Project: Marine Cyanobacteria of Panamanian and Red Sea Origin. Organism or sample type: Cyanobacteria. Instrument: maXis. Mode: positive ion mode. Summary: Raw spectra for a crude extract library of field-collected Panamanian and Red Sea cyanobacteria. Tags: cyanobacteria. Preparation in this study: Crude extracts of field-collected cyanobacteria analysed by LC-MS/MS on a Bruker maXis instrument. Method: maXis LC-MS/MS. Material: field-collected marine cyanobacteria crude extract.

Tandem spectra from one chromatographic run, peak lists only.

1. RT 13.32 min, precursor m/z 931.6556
931.6487 <1000>
928.6880 <681>
929.6874 <260>
323.1092 <206>
305.1041 <192>
623.2589 <185>
927.6701 <161>
573.2102 <148>
759.4942 <125>
564.2247 <116>
868.6607 <116>
872.6124 <116>
871.6197 <102>
529.2188 <96>
566.2450 <93>
658.2980 <89>
433.2730 <85>
535.2264 <85>
869.6637 <84>
756.5420 <82>
865.5083 <80>
820.5228 <78>

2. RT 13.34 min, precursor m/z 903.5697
903.5678 <1000>
625.2679 <672>
538.2600 <506>
565.2464 <469>
537.2538 <253>
626.2717 <241>
607.2582 <216>
566.2529 <194>
539.2634 <179>
503.2491 <163>
581.2795 <125>
521.2560 <109>
885.5590 <94>
886.5607 <91>
608.2612 <88>
606.2471 <88>
504.2521 <80>
627.2739 <73>
624.2631 <69>
582.2827 <47>
567.2537 <45>
547.2324 <42>

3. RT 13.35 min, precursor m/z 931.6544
931.6531 <1000>
928.6888 <736>
929.6897 <375>
323.1144 <286>
305.1055 <191>
872.6349 <188>
623.2570 <184>
927.5554 <173>
259.0966 <147>
869.6795 <132>
871.6291 <121>
927.6978 <113>
868.6789 <108>
655.2770 <93>
277.1099 <87>
362.1598 <86>
760.5107 <80>
605.2487 <79>
501.3275 <77>
522.2574 <76>
699.4836 <75>
594.2326 <73>

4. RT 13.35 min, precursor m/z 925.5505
925.5475 <1000>
799.5543 <354>
515.2448 <331>
543.2418 <316>
571.2363 <291>
521.2587 <224>
522.2608 <208>
800.5646 <192>
499.2483 <170>
603.2576 <162>
362.1642 <149>
868.6642 <128>
520.2525 <125>
527.2474 <123>
871.6187 <118>
801.5606 <113>
559.2429 <101>
516.2500 <100>
869.6620 <97>
756.5376 <86>
922.0217 <86>
587.2318 <80>

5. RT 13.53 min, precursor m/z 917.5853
917.5829 <1000>
551.2668 <534>
552.2748 <519>
639.2810 <210>
830.5720 <166>
640.2893 <165>
580.2667 <120>
553.2769 <108>
607.2563 <104>
565.2486 <91>
915.5883 <76>
641.2964 <67>
831.5662 <67>
550.2511 <57>
501.2369 <56>
609.2614 <49>
481.2408 <46>
493.2737 <46>
553.3701 <46>
578.2792 <46>
608.2548 <45>
503.2373 <44>

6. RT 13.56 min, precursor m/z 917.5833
917.5799 <1000>
551.2656 <827>
552.2710 <617>
639.2828 <314>
553.2736 <224>
579.2516 <108>
640.2839 <107>
607.2505 <100>
830.5657 <91>
831.5762 <73>
580.2599 <52>
554.2892 <51>
608.2611 <41>
885.5534 <36>
641.2796 <33>
913.1843 <33>
535.2742 <32>
832.5643 <32>
547.2348 <32>
829.5589 <31>
504.2460 <30>
479.2455 <29>

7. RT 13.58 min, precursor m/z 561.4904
561.4831 <1000>
559.3879 <599>
558.4410 <286>
209.1353 <276>
201.1696 <266>
139.1194 <205>
267.2059 <199>
276.8757 <195>
185.1336 <192>
187.1493 <182>
223.1467 <151>

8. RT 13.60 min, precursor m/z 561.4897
561.4851 <1000>
121.1021 <420>
139.1100 <395>
474.3799 <395>
171.1189 <376>
119.0895 <364>
473.3766 <346>
157.1022 <340>
211.1586 <333>
169.1019 <327>
133.1027 <296>
175.1513 <265>
209.1268 <259>
185.1308 <241>
559.5339 <241>

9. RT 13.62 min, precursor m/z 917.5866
551.2646 <1000>
917.5778 <756>
552.2703 <532>
639.2814 <227>
553.2725 <188>
640.2819 <117>
830.5682 <99>
607.2518 <75>
831.5667 <71>
579.2585 <56>
554.2773 <49>
608.2623 <29>
606.2454 <28>
832.5671 <26>
580.2642 <23>
480.2459 <22>
479.2435 <20>

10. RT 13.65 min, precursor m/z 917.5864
551.2639 <1000>
552.2692 <733>
917.5753 <701>
639.2796 <216>
553.2731 <164>
830.5681 <104>
640.2820 <82>
607.2526 <70>
831.5651 <49>
579.2588 <47>
606.2456 <36>
608.2524 <25>
580.2645 <22>
547.2278 <22>
479.2394 <21>
885.5477 <21>
832.5729 <20>

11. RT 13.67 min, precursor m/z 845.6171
845.6110 <1000>
279.0861 <200>
673.4638 <143>
785.5887 <130>
842.6479 <123>
843.6497 <95>
733.4838 <90>
297.0984 <78>
786.5920 <60>
734.4951 <58>
561.3391 <56>
207.1010 <50>
787.5934 <45>
217.0896 <39>
674.4761 <38>
730.5259 <33>
262.0794 <31>
475.2945 <30>
236.1001 <30>
449.2272 <27>
675.4724 <26>
235.0957 <25>

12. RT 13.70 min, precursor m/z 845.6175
845.6099 <1000>
279.0870 <270>
785.5894 <161>
297.0975 <101>
673.4624 <90>
842.6483 <87>
733.4781 <87>
235.0972 <67>
786.5934 <59>
207.1019 <51>
561.3391 <47>
674.4650 <45>
734.4873 <42>
787.5904 <37>
843.6499 <36>
280.0884 <35>
298.0985 <34>
675.4647 <29>
261.0766 <28>
205.0898 <26>
217.0829 <26>
730.5159 <26>

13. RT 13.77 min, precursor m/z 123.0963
107.0732 <1000>
106.0665 <266>
108.0740 <209>
121.0867 <98>
120.0759 <89>

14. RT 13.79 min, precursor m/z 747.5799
747.5768 <1000>
709.3778 <172>
635.4464 <156>
745.5848 <133>
195.0043 <115>
745.5483 <102>
523.3240 <87>
521.3040 <79>
636.4585 <71>
710.3801 <69>
743.4678 <67>
744.5034 <64>
634.4398 <53>
373.4456 <50>
429.0167 <49>
411.2000 <48>
745.5056 <45>
633.4269 <41>

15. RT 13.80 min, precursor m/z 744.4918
635.4506 <1000>
195.0057 <681>
744.4962 <544>
523.3321 <444>
741.6329 <414>
636.4532 <402>
411.2162 <385>
446.3442 <284>
505.3163 <266>
549.4907 <237>
637.4461 <225>

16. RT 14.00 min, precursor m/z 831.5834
831.5792 <1000>
553.2779 <975>
552.2747 <374>
554.2807 <294>
829.5594 <171>
551.2681 <166>
555.2869 <160>
359.0245 <77>
355.0674 <75>
811.2916 <66>
765.4679 <44>
415.0377 <43>
745.5471 <41>
828.5931 <40>

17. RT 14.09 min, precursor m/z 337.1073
337.1036 <1000>
335.1849 <93>
224.1257 <88>
335.1185 <77>
183.8065 <75>
240.1504 <70>
184.8898 <63>
335.2989 <61>
335.2159 <58>
293.1811 <50>

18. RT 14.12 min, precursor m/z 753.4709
753.4659 <1000>
710.3936 <174>
709.3958 <161>
711.3766 <142>
146.9771 <115>
750.9455 <103>
155.1751 <80>
228.1399 <78>
712.4362 <76>
751.5197 <66>
129.9904 <62>
226.9586 <51>

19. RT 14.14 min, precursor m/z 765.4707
765.4693 <1000>
198.9750 <568>
176.9934 <142>
216.9856 <121>
489.2684 <103>
512.2411 <91>
226.9449 <89>
129.9916 <79>
362.9411 <76>
694.9982 <76>
299.1951 <72>
511.2946 <66>
435.1761 <61>
761.3574 <59>
509.2590 <56>
762.5835 <51>
437.2082 <49>

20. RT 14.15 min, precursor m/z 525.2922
525.2886 <1000>
523.2737 <146>
497.3445 <69>
523.6218 <45>

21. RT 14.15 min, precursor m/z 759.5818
759.5741 <1000>
647.4462 <415>
755.4790 <176>
648.4541 <152>
535.3248 <145>
536.3355 <101>
198.9749 <89>
648.5033 <78>
756.4659 <75>
243.9409 <74>
364.8812 <74>
631.5254 <74>
216.9822 <71>
184.0740 <68>
755.6562 <57>
757.1801 <52>
423.1980 <50>
649.4742 <50>
226.9566 <49>
757.6381 <47>

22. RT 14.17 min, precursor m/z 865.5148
865.5052 <1000>
583.2523 <159>
863.4902 <131>
609.2637 <97>
584.2479 <85>
535.2344 <73>
846.5656 <66>
534.2260 <65>
863.5519 <65>
226.9540 <61>
136.1103 <55>
536.2399 <54>
585.2416 <54>
862.6370 <46>
863.2576 <45>
567.2644 <45>
198.1534 <40>
553.2462 <40>
329.0214 <38>
861.4673 <37>
611.2848 <35>
845.5525 <35>

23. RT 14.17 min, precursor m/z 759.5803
759.5711 <1000>
198.9754 <234>
647.4540 <191>
184.0748 <136>
535.3275 <128>
648.4435 <117>
757.5576 <77>
216.9858 <72>
537.9144 <71>
536.3300 <63>
755.4623 <60>
511.2559 <57>
756.4768 <51>
690.4790 <50>
167.9801 <49>
757.4805 <47>
226.9526 <45>

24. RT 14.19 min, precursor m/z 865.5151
865.5069 <1000>
583.2534 <234>
609.2671 <122>
863.4864 <78>
270.9874 <76>
584.2565 <48>
585.2649 <48>
610.2691 <47>
327.2387 <41>
226.9556 <27>
609.3369 <26>
301.2139 <23>
286.9819 <23>
567.2612 <22>
835.5776 <22>
253.0823 <20>
265.9771 <20>
611.2466 <20>
829.0081 <20>
432.2419 <19>
730.4816 <19>
329.0309 <16>

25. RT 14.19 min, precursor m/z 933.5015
865.5074 <1000>
933.4929 <748>
286.9920 <455>
866.5106 <365>
867.5144 <181>
931.5195 <167>
226.9514 <148>
583.2438 <126>
765.4775 <125>
283.0180 <100>
609.2628 <83>
240.9666 <82>
390.8561 <76>
868.5060 <72>
198.9737 <65>
351.1500 <65>
610.2640 <62>
863.4818 <61>
866.7075 <57>
320.8727 <54>
647.2477 <53>
929.3061 <53>

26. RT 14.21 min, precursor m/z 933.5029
865.5062 <1000>
933.4891 <956>
866.5118 <523>
867.5101 <306>
283.0182 <249>
583.2544 <200>
286.9917 <176>
931.5249 <158>
609.2742 <102>
868.5081 <96>
270.9956 <91>
465.2293 <91>
226.9512 <87>
654.5525 <85>
766.4747 <85>
788.3538 <66>
437.2079 <62>
368.9970 <56>
584.2597 <52>
931.6660 <50>
430.9192 <44>
198.9758 <43>

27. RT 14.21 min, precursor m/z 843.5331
843.5240 <1000>
617.5117 <966>
840.4958 <480>
583.2540 <232>
618.5137 <224>
841.5021 <215>
839.4962 <212>
379.2838 <182>
226.9502 <180>
619.5183 <130>
584.2577 <123>
586.2548 <93>
146.9747 <89>
184.0749 <75>
353.2598 <71>
182.1869 <70>
381.2814 <67>
659.5289 <65>
341.0500 <60>
313.2770 <58>
244.1675 <56>
249.0018 <55>

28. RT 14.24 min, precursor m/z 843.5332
617.5117 <1000>
843.5257 <780>
618.5131 <335>
379.2808 <284>
839.4863 <171>
841.4942 <156>
840.4963 <130>
353.2675 <106>
313.2729 <94>
335.2575 <84>
184.0731 <78>
341.0525 <76>
619.5160 <73>
339.2913 <69>
587.2816 <65>
230.9939 <63>
799.4083 <63>
380.2830 <59>
354.2722 <54>
583.2535 <50>
637.5533 <49>
314.2798 <48>

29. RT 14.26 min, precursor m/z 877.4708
877.4610 <1000>
313.2746 <774>
374.9889 <756>
339.2883 <533>
376.9851 <423>
356.9763 <321>
875.4547 <303>
394.9949 <273>
372.9908 <268>
314.9662 <258>
613.2233 <241>
615.2070 <225>
392.9937 <220>
300.9499 <188>
413.0064 <155>
614.2202 <155>
621.2209 <153>
317.9662 <146>
314.2734 <145>
338.9630 <145>
340.2903 <137>
264.9326 <134>
